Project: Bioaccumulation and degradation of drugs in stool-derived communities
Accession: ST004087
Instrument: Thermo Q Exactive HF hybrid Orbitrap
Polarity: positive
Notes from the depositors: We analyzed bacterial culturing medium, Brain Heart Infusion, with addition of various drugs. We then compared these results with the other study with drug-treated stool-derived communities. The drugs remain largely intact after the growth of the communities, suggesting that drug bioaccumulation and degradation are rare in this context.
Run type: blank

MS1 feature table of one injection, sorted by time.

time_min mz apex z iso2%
3.47 196.9419 3.7e4 - -
3.47 285.9853 3.0e4 - -
3.48 206.0670 6.4e4 - -
3.48 163.0951 4.6e4 - -
3.48 185.1539 4.6e4 - -
3.48 303.8837 4.1e4 - -
3.48 86.0823 3.3e4 - -
3.49 132.1078 1.2e5 - -
3.49 145.0690 4.7e4 - -
3.49 129.0742 3.8e4 - -
3.49 132.0961 1.1e5 - -
3.49 196.1186 8.6e4 - -
3.49 344.9307 6.1e4 - -
3.49 291.9070 5.9e4 - -
3.49 140.9618 4.6e4 - -
3.49 232.1138 4.2e4 - -
3.49 171.0765 4.1e4 - -
3.49 148.1123 3.1e4 - -
3.50 304.8928 1.1e5 - -
3.50 392.8839 4.4e4 - -
3.50 215.1181 4.1e4 - -
3.50 85.0846 3.7e4 - -
3.50 98.0968 3.4e4 - -
3.51 196.1559 6.5e4 - -
3.51 293.1960 3.7e4 - -
3.51 122.0813 3.2e4 - -
3.52 77.0395 2.3e5 - -
3.52 196.2187 8.4e4 - -
3.52 163.1712 5.2e4 - -
3.52 139.0500 4.6e4 - -
3.52 167.1068 4.3e4 - -
3.52 249.2062 4.2e4 - -
3.52 174.0550 3.8e4 - -
3.52 171.9930 4.9e4 - -
3.52 135.0806 4.1e4 - -
3.52 98.0716 3.9e4 - -
3.52 228.1231 3.0e4 - -
3.53 98.5124 8.9e4 - -
3.53 196.2216 8.1e4 - -
3.53 171.1128 5.3e4 - -
3.53 304.9124 4.8e4 - -
3.53 60.0459 4.3e4 - -
3.53 179.1278 4.2e4 - -
3.53 158.9490 3.6e4 - -
3.53 289.9805 3.2e4 - -
3.53 432.2376 3.1e4 - -
3.53 199.1440 3.0e4 - -
3.53 327.0783 2.9e4 - -
3.54 195.0879 5.8e4 - -
3.54 163.0956 4.7e4 - -
3.54 111.0807 3.8e4 - -
3.54 102.1281 8.5e5 - -
3.54 198.1767 1.7e5 - -
3.54 132.1086 1.2e5 - -
3.54 131.0898 5.2e4 - -
3.54 202.1437 3.7e4 - -
3.54 107.0606 3.4e4 - -
3.54 135.0554 2.8e4 - -
3.55 134.1089 4.5e4 - -
3.55 153.0659 4.4e4 - -
3.55 313.8891 3.9e4 - -
3.55 80.9483 3.8e4 - -
3.55 212.1487 3.5e4 - -
3.56 88.1125 6.3e5 - -
3.56 336.9232 5.9e4 - -
3.56 211.0617 4.1e4 - -
3.56 326.9203 4.0e4 - -
3.56 86.1115 3.7e4 - -
3.56 86.0824 3.4e4 - -
3.56 332.8931 2.9e4 - -
3.56 302.5211 2.7e4 - -
3.56 214.0675 7.4e4 - -
3.56 196.1554 6.2e4 - -
3.56 120.0907 4.8e4 - -
3.56 139.0499 4.5e4 - -
3.56 122.0813 4.2e4 - -
3.56 326.2539 4.0e4 - -
3.56 160.0969 3.4e4 - -
3.57 214.1133 5.7e4 - -
3.57 235.1188 4.5e4 - -
3.57 385.9572 4.5e4 - -
3.57 63.9983 3.4e4 - -
3.57 181.1223 3.3e4 - -
3.58 188.1070 5.6e4 - -
3.58 132.1312 5.5e4 - -
3.58 151.0867 5.1e4 - -
3.58 159.1573 4.8e4 - -
3.58 60.0578 4.5e4 - -
3.58 360.1803 2.6e4 - -
3.58 77.0395 2.2e5 - -
3.58 299.9127 8.3e4 - -
3.58 223.0968 5.0e4 - -
3.58 433.3314 4.3e4 - -
3.58 236.9569 4.3e4 - -
3.58 447.3471 3.5e4 - -
3.58 82.0656 3.2e4 - -
3.58 154.0864 3.0e4 - -
3.59 198.1768 1.7e5 - -
3.59 330.9157 3.9e4 - -
3.59 112.1123 3.2e4 - -
